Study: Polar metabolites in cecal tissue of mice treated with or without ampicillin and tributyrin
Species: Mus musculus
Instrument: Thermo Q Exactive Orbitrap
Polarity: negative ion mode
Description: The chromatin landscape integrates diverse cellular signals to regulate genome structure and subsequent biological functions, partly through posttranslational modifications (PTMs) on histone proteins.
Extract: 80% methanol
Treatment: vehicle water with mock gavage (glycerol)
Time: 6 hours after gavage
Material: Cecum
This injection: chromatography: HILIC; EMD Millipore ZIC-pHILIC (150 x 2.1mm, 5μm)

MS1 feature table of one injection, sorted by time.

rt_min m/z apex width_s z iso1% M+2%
0.17 107.025 1.1e5 22 - - -
0.17 163.063 6.6e4 18 - - -
0.17 157.052 6.3e4 18 - - -
0.17 94.005 3.4e4 16 - - -
0.20 93.009 4.6e4 12 - - -
0.24 72.972 8.8e4 8 - - -
0.27 145.052 2.2e5 20 - - -
0.27 66.010 1.2e5 12 - - -
0.27 133.052 1.1e5 18 - - -
0.27 147.068 8.9e4 18 - - -
0.27 130.041 8.4e4 20 - - -
0.27 171.068 7.7e4 18 - - -
0.27 69.009 7.3e4 18 - - -
0.27 173.083 4.5e4 10 - - -
0.27 149.047 4.1e4 20 - - -
0.30 131.036 8.7e4 18 - - -
0.30 122.036 8.2e4 20 - - -
0.30 108.057 8.0e4 20 - - -
0.30 159.068 7.9e4 18 - - -
0.30 134.072 7.0e4 20 - - -
0.30 108.020 6.6e4 18 - - -
0.30 81.046 5.9e4 18 - - -
0.30 144.057 4.2e4 18 - - -
0.30 175.062 4.0e4 18 - - -
0.30 172.063 3.8e4 14 - - -
0.30 198.079 3.6e4 10 - - -
0.30 116.026 3.4e4 10 - - -
0.34 60.978 1.6e5 6 - - -
0.34 186.078 6.8e4 22 - - -
0.34 61.054 4.3e4 32 - - -
0.37 61.008 1.9e5 14 - - -
0.37 177.078 3.9e4 12 - - -
0.37 338.197 3.4e4 26 - - -
0.43 72.976 1.7e5 8 - - -
0.43 149.995 8.7e4 46 - - -
0.47 60.978 1.8e5 6 - - -
0.57 61.009 1.8e5 14 - - -
0.57 72.978 1.6e5 10 - - -
0.60 163.063 6.6e4 8 - - -
0.60 66.010 5.3e4 12 - - -
0.60 173.083 5.1e4 8 - - -
0.60 69.009 4.4e4 8 - - -
0.60 134.072 4.4e4 8 - - -
0.63 102.056 2.4e5 40 - - -
0.63 60.978 1.5e5 8 - - -
0.63 93.010 4.4e4 18 - - -
0.67 72.980 1.6e5 12 - - -
0.70 60.977 1.8e5 44 - - -
0.73 60.931 5.6e4 26 - - -
0.76 61.008 1.5e5 8 - - -
0.80 91.030 2.5e5 8 - - -
0.80 102.056 2.3e5 12 - - -
0.80 133.052 1.2e5 18 - - -
0.80 124.052 1.1e5 20 - - -
0.80 131.037 8.9e4 40 - - -
0.80 159.068 8.8e4 42 - - -
0.80 157.052 8.8e4 42 - - -
0.80 173.083 5.6e4 12 - - -
0.80 175.063 5.5e4 12 - - -
0.80 149.047 5.1e4 8 - - -
0.80 144.057 5.0e4 14 - - -
0.80 172.063 4.4e4 8 - - -
0.80 161.083 4.1e4 10 - - -
0.80 162.067 3.8e4 22 - - -
0.80 116.026 3.6e4 10 - - -
0.80 108.040 3.5e4 8 - - -
0.80 97.005 3.4e4 20 - - -
0.80 104.026 3.4e4 28 - - -
0.86 134.047 3.4e5 73 - - -
0.86 61.008 1.7e5 8 - - -
0.93 68.996 3.8e4 42 - - -
0.96 72.983 1.6e5 8 - - -
0.99 61.008 1.7e5 12 - - -
1.03 61.008 1.3e5 12 - - -
1.06 94.005 4.1e4 40 - - -
1.06 143.035 4.0e4 34 - - -
1.09 93.010 5.2e4 14 - - -
1.19 91.030 2.1e5 24 - - -
1.19 116.025 4.0e4 12 - - -
1.19 97.005 3.7e4 14 - - -
1.29 146.072 6.0e4 38 - - -
1.29 149.047 5.9e4 12 - - -
1.29 162.079 4.4e4 14 - - -
1.29 108.040 3.8e4 12 - - -
1.32 61.008 1.6e5 8 - - -
1.32 135.068 4.3e4 49 - - -
1.32 127.051 4.2e4 22 - - -
1.39 61.024 3.6e4 10 - - -
1.42 60.931 5.1e4 26 - - -
1.49 91.030 2.3e5 8 - - -
1.49 93.009 7.1e4 18 - - -
1.49 111.009 5.7e4 62 - - -
1.49 60.962 3.8e4 26 - - -
1.52 134.036 2.2e5 25 - - -
1.52 72.988 1.9e5 12 - - -
1.52 118.041 1.6e5 14 - - -
1.52 133.052 1.6e5 22 - - -
1.52 66.010 1.1e5 10 - - -
1.52 122.036 1.1e5 16 - - -
1.52 108.057 8.6e4 23 - - -
1.52 96.057 8.5e4 25 - - -
1.52 61.008 8.3e4 6 - - -
1.52 135.068 6.3e4 10 - - -
1.52 144.057 5.7e4 8 - - -
1.52 172.063 5.5e4 10 - - -
1.52 97.041 4.9e4 25 - - -
1.52 123.020 3.9e4 24 - - -
1.52 242.176 3.7e4 55 - - -
1.55 61.008 1.5e5 8 - - -
1.55 137.036 6.0e4 25 - - -
1.59 166.054 3.2e5 87 - - -
1.59 116.035 4.3e4 59 - - -
1.59 227.067 3.7e4 31 - - -
1.62 121.030 1.2e5 69 - - -
1.62 61.024 3.6e4 16 - - -
1.65 170.021 1.9e5 57 - - -
1.65 61.009 1.4e5 6 - - -
1.65 60.931 5.2e4 14 - - -
1.69 128.010 3.2e5 75 - - -
1.69 138.031 4.6e4 22 - - -
1.72 91.030 2.8e5 18 - - -
1.72 120.057 2.3e5 12 - - -
1.72 99.020 1.7e5 67 - - -
1.72 130.041 1.5e5 22 - - -
1.72 147.068 1.5e5 10 - - -
1.72 171.068 1.4e5 10 - - -
1.72 159.068 1.4e5 10 - - -
1.72 148.052 1.3e5 22 - - -
1.72 95.025 1.3e5 40 - - -
1.72 163.063 1.1e5 12 - - -
1.72 124.052 1.1e5 47 - - -
1.72 138.067 1.1e5 25 - - -
1.72 105.046 1.1e5 22 - - -
1.72 149.995 9.8e4 51 - - -
1.72 186.079 9.2e4 22 - - -
1.72 134.072 8.4e4 12 - - -
1.72 98.036 7.9e4 12 - - -
1.72 149.047 7.3e4 10 - - -
1.72 173.083 7.1e4 14 - - -
1.72 144.057 6.7e4 12 - - -
1.72 116.025 5.2e4 8 - - -
1.72 101.036 4.6e4 24 - - -
1.72 161.083 4.6e4 8 - - -
1.72 100.004 4.5e4 96 - - -
1.72 113.036 4.2e4 25 - - -
1.72 100.041 3.7e4 31 - - -
1.72 150.031 3.7e4 28 - - -
1.72 79.030 3.7e4 8 - - -
1.72 164.047 3.7e4 33 - - -
1.72 140.047 3.4e4 24 - - -
1.72 152.047 3.4e4 20 - - -
1.75 110.036 3.6e5 23 1 5 8
1.75 134.047 3.4e5 73 - - -
1.75 92.026 3.3e5 10 - - -
1.75 145.052 3.1e5 10 - - -
1.75 65.014 2.8e5 10 - - -
1.75 65.998 2.5e5 12 - - -
1.75 68.014 2.3e5 10 - - -
1.75 82.030 2.1e5 67 - - -
1.75 121.052 2.1e5 12 - - -
1.75 72.988 1.8e5 16 - - -
1.75 61.009 1.6e5 6 - - -
1.75 136.052 1.5e5 12 - - -
1.75 107.025 1.4e5 25 - - -
1.75 66.010 1.2e5 10 - - -
1.75 157.052 1.1e5 12 - - -
1.75 69.009 1.0e5 10 - - -
1.75 150.067 1.0e5 23 - - -
1.75 81.046 8.9e4 10 - - -
1.75 108.020 8.6e4 10 - - -
1.75 90.010 6.9e4 12 - - -
1.75 67.030 6.0e4 10 - - -
1.75 198.079 5.3e4 8 - - -
1.75 177.078 5.0e4 10 - - -
1.75 94.041 4.1e4 12 - - -
1.75 84.020 4.0e4 10 - - -
1.75 165.019 3.9e4 10 - - -
1.75 60.962 3.9e4 19 - - -
1.75 85.004 3.6e4 49 - - -
1.75 61.024 3.3e4 17 - - -
1.79 114.020 9.8e4 69 - - -
1.79 121.041 5.8e4 23 - - -
1.79 175.063 5.7e4 23 - - -
1.79 162.067 5.2e4 22 - - -
1.79 61.054 3.9e4 15 - - -
1.79 92.007 3.3e4 18 - - -
1.82 775.280 9.3e4 6 - - -
1.85 134.895 9.4e4 13 - - -
1.85 718.214 3.3e5 13 1 26 -
1.85 802.308 1.8e5 17 1 44 -
1.85 815.580 1.1e5 13 1 59 -
1.85 762.552 1.1e5 6 - - -
1.85 812.559 8.3e4 7 - - -
1.85 814.574 7.9e4 11 - - -
1.85 757.516 7.2e4 6 - - -
1.85 801.437 5.8e4 7 - - -
1.85 746.483 4.1e4 6 - - -
1.88 342.944 4.4e4 7 - - -
1.88 774.277 3.2e5 13 - - -
1.88 779.558 3.2e5 9 - - -
